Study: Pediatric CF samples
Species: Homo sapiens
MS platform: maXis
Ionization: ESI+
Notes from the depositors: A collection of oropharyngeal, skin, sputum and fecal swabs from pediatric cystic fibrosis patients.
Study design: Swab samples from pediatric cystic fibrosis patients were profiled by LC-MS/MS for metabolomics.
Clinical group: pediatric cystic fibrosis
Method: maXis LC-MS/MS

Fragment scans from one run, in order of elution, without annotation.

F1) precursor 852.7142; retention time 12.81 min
**over 25%** 283.2613, 849.6909
**up to 25%** 850.6857, 255.2247, 284.2614, 133.0818, 337.1039, 153.0907, 848.5911, 782.5650, 353.3017, 189.1096, 131.0801, 255.2500, 539.4424, 205.1526, 149.0946, 239.2312, 115.0701, 724.5652, 90.9724, 618.5566, 619.5097, 192.1781, 193.1798, 175.1276, 181.1924, 601.4912

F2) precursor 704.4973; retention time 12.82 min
**over 25%** 365.1339
**up to 25%** 366.1356, 307.2624, 233.1726, 308.2648, 117.0890, 621.4252, 496.3255, 157.1198, 175.1321, 186.1223, 701.5239, 702.5419, 505.3361, 115.0720, 389.2487, 273.1849, 447.2932, 563.3762, 409.2657, 701.5987

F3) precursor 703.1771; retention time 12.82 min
**over 25%** 307.2613, 365.1337, 447.2900, 308.2638, 505.3324
**up to 25%** 621.4186, 700.6062, 115.0711, 117.0886, 157.1170, 445.2690, 701.6121, 233.1704, 175.1275, 438.2905, 701.5248, 679.4617, 313.1956, 389.2474, 215.1552, 351.2208, 311.2955, 380.2418, 563.3701, 269.2459, 331.2072, 506.3324, 291.2126

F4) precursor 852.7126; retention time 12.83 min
**over 25%** 283.2599
**up to 25%** 337.0998, 539.4363, 850.7086, 852.7043, 149.0943, 284.2701, 849.6973, 226.9453, 357.2712, 233.0851, 111.1145, 376.2812, 121.0966, 785.5225, 255.2191, 487.3178, 555.4346, 231.1568, 225.1122, 377.3174, 581.4661, 310.2752, 567.4219, 159.1173, 239.2337, 313.2079, 187.1464

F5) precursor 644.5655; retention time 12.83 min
**over 25%** 283.2603, 255.2297, 642.5949, 641.5318, 337.3120, 642.4479, 307.2583, 309.2724, 641.4883, 334.2817, 315.1599, 234.0845, 321.3259, 333.2675, 361.2485, 303.1901, 303.1463, 642.5278, 317.1700, 233.0701, 221.1161
**up to 25%** 304.1973, 365.2615, 291.1978, 377.2079, 339.3170, 329.1328, 365.1324

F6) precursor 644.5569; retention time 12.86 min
**over 25%** 255.2287, 297.2754, 233.0733, 307.2632, 321.3458, 334.2744, 255.9876, 121.1036, 325.2072, 357.2463, 239.1016, 307.1975, 239.1554, 263.1627, 333.2694, 332.1404
**up to 25%** 642.5550, 269.2485, 310.3011, 642.5966, 300.2069, 262.1069, 343.2184, 574.5380, 641.5807, 310.2797, 111.0752, 405.3141

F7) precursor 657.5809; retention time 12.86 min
**over 25%** 307.2599, 308.2657
**up to 25%** 655.5399, 654.5411, 283.2558, 343.2210, 655.5023, 317.1653, 499.4071, 371.2460, 109.0948, 216.9194, 344.2314, 141.1267, 375.2449, 345.2051, 87.0967, 252.1834, 372.2669, 402.2713, 603.5266, 340.2789, 655.7163, 187.1450, 117.0895, 221.2270, 475.4570, 319.2187

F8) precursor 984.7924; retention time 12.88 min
**over 25%** 283.2614, 984.7899, 226.9491
**up to 25%** 365.1313, 644.5765, 284.2585, 327.2840, 183.2133, 283.3049, 982.7431, 362.9359, 981.7213, 195.1237, 321.2405, 416.3425, 656.8511, 980.8246, 254.0001, 531.3885, 203.0252, 503.3866, 382.3121, 981.6245, 930.5834, 217.1476, 828.5771, 306.1820, 324.8024

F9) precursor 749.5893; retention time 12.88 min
**over 25%** 311.2914, 749.5872, 747.5898
**up to 25%** 617.5221, 309.2702, 746.6195, 308.2628, 555.4387, 91.0499, 312.2920, 139.1118, 313.2734, 283.1730, 251.1659, 351.2107, 585.4863, 590.3896, 618.5372, 608.4645, 325.2746, 289.1812, 659.5078, 255.2251, 271.2065, 677.4468, 327.2182, 249.2531, 235.0550

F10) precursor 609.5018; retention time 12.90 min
**over 25%** 609.5012, 325.2097, 265.2501, 327.2266, 247.2387, 311.2885
**up to 25%** 607.4684, 328.2234, 326.2147, 135.1131, 266.2537, 607.5204, 97.0960, 305.2956, 137.1298, 256.2342, 149.1272, 329.2408, 137.0869, 306.2843, 97.0597, 159.1089, 163.1567, 307.2889, 307.7896, 307.2560, 141.1650, 312.2930

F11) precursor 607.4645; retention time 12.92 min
**over 25%** 325.2080, 327.2236, 255.2274, 607.4648
**up to 25%** 328.2285, 256.2315, 247.2403, 605.5094, 125.0935, 257.2395, 604.5034, 265.2527, 268.2969, 311.2905, 283.2605, 326.2075, 209.0753, 121.0964, 185.1507, 307.3180, 539.3757, 605.4052, 245.2165, 109.0969, 177.1703, 269.1884

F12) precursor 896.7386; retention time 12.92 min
**over 25%** 283.2601, 337.1025, 896.7281, 284.2608
**up to 25%** 585.4815, 183.2096, 893.6393, 338.1141, 177.1043, 339.1001, 186.1140, 307.2574, 177.1239, 557.4194, 206.0555

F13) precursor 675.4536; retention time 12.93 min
**over 25%** 365.1330, 607.4634, 337.1015
**up to 25%** 327.2231, 325.2055, 608.4686, 673.5345, 361.2319, 281.2467, 607.4077

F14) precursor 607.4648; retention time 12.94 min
**over 25%** 325.2083, 327.2233, 607.4666, 255.2278
**up to 25%** 326.2065, 328.2286, 247.2392, 83.0443, 256.2362, 284.2682, 604.5106, 125.1286, 311.3005, 305.2896, 227.1972, 306.2833, 265.2526, 267.1577, 263.2471

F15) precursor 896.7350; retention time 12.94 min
**over 25%** 283.2599, 337.1029, 896.7385
**up to 25%** 284.2663, 585.4772, 415.3362, 338.1048, 307.2586, 894.6957, 586.5125, 133.0798, 613.4042, 283.1699, 893.6892, 327.2877

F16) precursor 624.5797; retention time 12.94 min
**over 25%** 624.5776, 319.3112
**up to 25%** 622.5576, 621.5482, 306.2772, 247.2374, 317.2917, 341.2453, 308.2965, 342.2134, 306.3723, 297.3086, 309.1844, 273.1836, 307.2786, 337.2750, 291.2304, 225.0393, 340.2917, 243.1781, 227.1643, 263.1259, 334.2862, 179.1227, 306.1436, 558.4664, 266.2480, 109.0940

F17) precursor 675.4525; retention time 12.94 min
**over 25%** 365.1332, 337.1006, 607.4635, 327.2231, 325.2107
**up to 25%** 608.4698, 673.5256, 328.2352, 338.0988, 609.4751, 133.0831, 361.2312, 366.1423, 243.0967

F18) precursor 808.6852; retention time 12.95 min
**over 25%** 283.2582
**up to 25%** 808.6844, 284.2640, 184.0711, 607.4722, 267.1563, 805.6092, 123.1261, 806.5914, 371.4199, 264.2055, 627.5539, 163.1400, 177.1166, 743.4283, 195.1189, 595.4662, 147.1125, 283.1707, 292.2191, 307.2294, 95.0399, 189.1627, 304.1065, 312.2954, 333.1555, 339.2962, 227.1796

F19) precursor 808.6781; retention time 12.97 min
**over 25%** 283.2575, 284.2610
**up to 25%** 607.4676, 184.0687, 485.2805, 133.0807, 644.5342, 215.1760, 203.1761, 215.0865, 174.1320, 221.1412, 233.1452, 411.2236, 791.6310, 255.2302, 297.2478, 284.2258, 322.2989, 423.3514

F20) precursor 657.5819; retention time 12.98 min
**over 25%** 307.2578
**up to 25%** 308.2607, 654.5358, 655.5175, 311.2902, 371.2526, 655.5494, 317.1626, 223.1604, 309.2635, 499.4066, 111.1036, 135.1126, 245.2092, 306.2720, 370.2378, 330.2201, 283.2601, 363.2745, 92.0449, 318.1706, 586.5497, 113.0916, 309.2997, 93.0119, 148.0119, 193.0827, 541.4122

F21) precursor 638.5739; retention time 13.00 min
**over 25%** 339.2842, 635.5193, 325.1988, 265.2480, 247.2368, 340.2900
**up to 25%** 337.1013, 636.5277, 603.5386, 135.1145, 326.1988, 311.2942, 604.5336, 237.2233, 329.2054, 353.2597, 115.0716, 323.2919, 109.0946, 341.2295, 329.2299, 338.3073, 412.3634, 213.1641, 152.1271, 122.0941, 177.1531, 111.1063

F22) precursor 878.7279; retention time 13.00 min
**over 25%** 309.2773, 878.7263
**up to 25%** 607.4659, 157.1169, 365.1378, 311.2944, 505.3304, 283.2523, 133.0815, 233.1702, 668.4953, 310.2698, 259.1636, 265.2525, 291.2751, 134.0857, 641.9409, 259.1192, 368.2389, 175.1431, 875.7145, 632.4260, 876.0648, 149.0902, 564.3796, 529.4918, 109.0233, 234.1779

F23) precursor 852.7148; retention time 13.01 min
**over 25%** 283.2602, 852.7086
**up to 25%** 284.2625, 849.6946, 850.7100, 133.0803, 177.1050, 315.2861

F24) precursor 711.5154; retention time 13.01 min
**over 25%** 643.5265, 365.1366, 366.1351, 709.5851
**up to 25%** 644.5319, 645.5406, 401.2219, 707.5864, 708.5833, 193.1093, 412.3597, 177.0896, 430.3002, 207.0918, 283.2600, 403.2448, 485.3319, 574.9908, 157.1214, 367.1452, 163.1448, 174.1316, 166.0890, 123.1142, 677.5647, 109.0960, 361.2787, 327.2245

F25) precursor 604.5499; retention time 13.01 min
**over 25%** 255.2282, 327.2258, 325.2093
**up to 25%** 256.2333, 328.2283, 291.1923, 365.1315, 283.2643, 395.3682, 241.2124, 298.2859, 310.2850, 366.1341, 326.2053, 209.0712, 255.3106, 413.3828, 309.2766, 539.4485

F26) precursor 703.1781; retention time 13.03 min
**over 25%** 365.1363, 307.2611, 233.1709, 117.0863, 175.1298, 505.3358, 563.3739, 447.2906, 679.4573, 621.4170, 157.1193, 186.1191, 244.1616
**up to 25%** 389.2488, 564.3788, 409.2664, 311.2910, 273.1847, 291.2120, 302.2050, 215.1604, 115.0698, 701.5457, 438.2840, 467.3027, 215.1429, 308.2687, 349.2520

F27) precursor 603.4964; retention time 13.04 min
**over 25%** 255.2280, 603.4922, 325.2088, 365.1371
**up to 25%** 327.2247, 283.2595, 291.1872, 297.2697, 601.4761, 309.2768, 261.1047, 395.3727, 141.0838, 233.1252, 346.2385, 173.1023, 227.2092, 289.1847, 256.2003, 133.0801, 225.9959, 149.1267, 264.1557, 265.2491, 307.1621, 345.2400, 378.3277, 587.4099

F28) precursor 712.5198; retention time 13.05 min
**over 25%** 643.5240, 644.5300, 709.5953
**up to 25%** 710.5953, 427.2822, 403.2434, 366.1350, 645.5432, 132.0888, 362.2477, 205.0373, 239.1719, 335.2784, 193.1793, 249.1835, 309.2794, 251.0807, 191.1734, 646.5405, 643.4667, 438.7837, 292.1831, 355.2202, 124.0888, 224.1388, 307.2635, 390.2635, 416.2862

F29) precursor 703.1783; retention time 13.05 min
**over 25%** 365.1349, 175.1302, 233.1731, 117.0882, 505.3339, 447.2925, 679.4581, 621.4153, 563.3715, 291.2169, 115.0720, 307.2605, 389.2571, 467.3079, 157.1190, 186.1221
**up to 25%** 525.3517, 215.1426, 467.8054, 311.2893, 331.2104, 380.2457, 99.0767, 302.2078, 438.7913, 390.2530, 680.4619, 409.2593

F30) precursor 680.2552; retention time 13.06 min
**over 25%** 365.1347, 337.1030
**up to 25%** 366.1378, 338.1090

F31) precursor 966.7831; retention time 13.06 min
**over 25%** 309.2747, 966.7805
**up to 25%** 310.2777, 353.3017, 311.2866, 316.2819, 373.1906, 307.1417, 333.2034, 964.7097, 952.6657, 878.6028, 910.6688, 271.2438, 535.3894, 767.5400, 439.3238, 139.0734, 518.3356, 222.1895, 355.1956, 193.1611, 366.1319, 424.3593, 266.1608, 320.2233, 427.3339, 307.2678

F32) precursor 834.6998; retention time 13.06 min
**over 25%** 309.2763, 834.7067
**up to 25%** 831.6732, 133.0855, 177.1063, 310.2809, 115.0737, 255.1564, 547.4100, 283.2593, 454.2871, 216.9212, 311.2855, 357.2692, 549.4294, 338.2848, 832.7063, 127.1073, 352.3097, 263.1880, 784.4095, 127.1446, 293.2212, 555.4073, 342.3184, 422.3728, 495.3104, 530.3708

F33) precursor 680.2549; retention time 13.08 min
**over 25%** 365.1343, 337.1028
**up to 25%** 366.1374, 338.1049

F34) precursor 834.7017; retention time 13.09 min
**over 25%** 309.2768
**up to 25%** 834.6992, 310.2903, 831.6805, 233.1758, 149.1278, 283.2602, 832.6229, 291.2652, 353.3027, 362.9184, 389.3168, 151.1006, 109.0942, 122.1007, 407.2071, 311.2996, 684.5451, 123.8992, 125.1282, 830.6351, 165.1632, 250.1483, 665.5576, 107.0822, 519.2563, 247.2359, 267.1250

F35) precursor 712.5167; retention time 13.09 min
**over 25%** 643.5259, 644.5314
**up to 25%** 709.5944, 365.1356, 366.1306, 710.5847, 397.1979, 367.1357, 403.2498, 645.5456, 309.2707, 337.1011, 712.5199, 429.2946, 481.3419, 95.0816, 297.2260, 368.1422, 149.1333, 207.1696, 646.5482, 356.2198, 217.1608, 125.0655, 345.2323, 151.1163, 263.1633, 358.7249

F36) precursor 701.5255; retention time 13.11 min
**over 25%** 175.1307, 233.1711, 117.0863, 505.3323, 621.4167, 447.2910, 679.4595, 244.1597, 563.3795, 273.1873, 389.2478, 157.1197, 291.2145, 186.1192, 699.5511, 698.5426, 467.3077
**up to 25%** 215.1425, 115.0716, 307.2626, 215.1611, 680.4661, 564.3727, 157.0984, 409.2660, 390.2497, 409.7631, 525.8518

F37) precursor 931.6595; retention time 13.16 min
**over 25%** 337.1030
**up to 25%** 617.5424, 365.1325, 615.5273, 338.1071, 618.5482, 366.1363, 616.5287

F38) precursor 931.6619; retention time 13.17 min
**over 25%** 337.1021, 617.5438
**up to 25%** 338.1071, 365.1348, 618.5480, 615.5297, 616.5349, 339.1095

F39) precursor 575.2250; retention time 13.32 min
**over 25%** 337.1015, 365.1326, 261.1064, 338.1065
**up to 25%** 262.1102, 366.1327, 87.0412, 339.1071, 163.1007, 569.2936, 133.0812, 554.6494, 365.1843

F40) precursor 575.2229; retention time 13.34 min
**over 25%** 337.1027, 365.1335, 261.1068, 338.1063
**up to 25%** 262.1069, 233.0736, 366.1316, 367.1429, 411.1308, 232.9892, 339.1031

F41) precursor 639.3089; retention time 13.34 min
**over 25%** 337.1013, 325.1974
**up to 25%** 338.1017, 177.1111, 365.1307, 288.9203, 303.0541, 326.1967, 149.0578, 117.0849, 339.2871, 221.9382, 226.9474, 366.1494, 385.8594, 355.0698, 89.0538, 461.7186, 343.1868, 220.9282, 406.7906, 459.8357, 560.6476, 325.2949, 206.0314, 297.1048, 509.8116, 328.0890

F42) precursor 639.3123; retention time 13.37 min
**over 25%** 337.1021, 325.1955
**up to 25%** 326.1993, 365.1346, 339.2899, 149.0538, 221.1411, 323.1803, 123.1124, 155.0981, 133.0822, 327.2018, 417.1023, 278.9096, 331.1664, 208.2156, 177.1106, 193.0780, 232.9000, 312.8253, 309.2845, 338.1126, 523.1496, 200.9498, 547.3965, 418.3884, 88.0406, 269.1313

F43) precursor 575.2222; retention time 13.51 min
**over 25%** 337.1032, 365.1347, 261.1054
**up to 25%** 366.1460, 338.1021, 262.1116, 399.0693, 490.7483

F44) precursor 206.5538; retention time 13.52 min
**over 25%** 105.0274, 178.9979, 197.0078
**up to 25%** 160.9906, 121.0597, 117.9574, 81.9720, 159.0727, 101.9599, 187.9280, 189.9181, 77.0016, 154.9262, 165.1099, 107.0528, 150.0591, 100.0179, 148.0070, 202.0093, 196.9796, 82.0334, 124.0643, 77.0315, 176.8743, 149.0906, 189.1235, 134.0052, 132.8958

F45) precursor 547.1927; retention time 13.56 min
**over 25%** 337.1014
**up to 25%** 338.1068, 233.0737, 417.0816, 399.0762, 133.9647, 105.0257, 400.0695, 234.0764

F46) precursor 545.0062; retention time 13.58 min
**over 25%** 337.1028
**up to 25%** 399.0751, 338.1061, 417.0821, 214.9146, 371.1064, 504.7359, 493.7757, 292.9191, 232.9218

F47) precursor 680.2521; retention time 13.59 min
**over 25%** 365.1339, 337.1016
**up to 25%** 366.1389, 338.1055

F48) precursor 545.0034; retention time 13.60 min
**over 25%** 337.1028
**up to 25%** 233.0767, 338.1050, 285.0615, 149.0542, 389.0847, 417.0852, 371.0786, 105.0341, 400.0724, 399.0768, 197.0099

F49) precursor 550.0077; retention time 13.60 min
**over 25%** 337.1018, 338.1017
**up to 25%** 526.9969, 527.4948, 399.0790, 151.9776, 508.9712, 115.9540, 339.1096, 358.8985

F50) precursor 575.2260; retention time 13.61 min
**over 25%** 337.1032, 365.1316, 261.1072
**up to 25%** 366.1370, 338.1059, 401.2834, 190.0379, 207.1365, 313.0533, 365.0855, 399.0752, 539.9854, 268.9440, 507.0869, 163.0686, 445.1280, 262.1075, 214.9144, 446.3110, 333.8607, 365.3074, 549.6694, 320.8267, 265.1310, 310.7965, 493.1159, 238.9852, 366.2650

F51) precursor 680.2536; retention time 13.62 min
**over 25%** 365.1342, 337.1029
**up to 25%** 366.1369, 338.1064
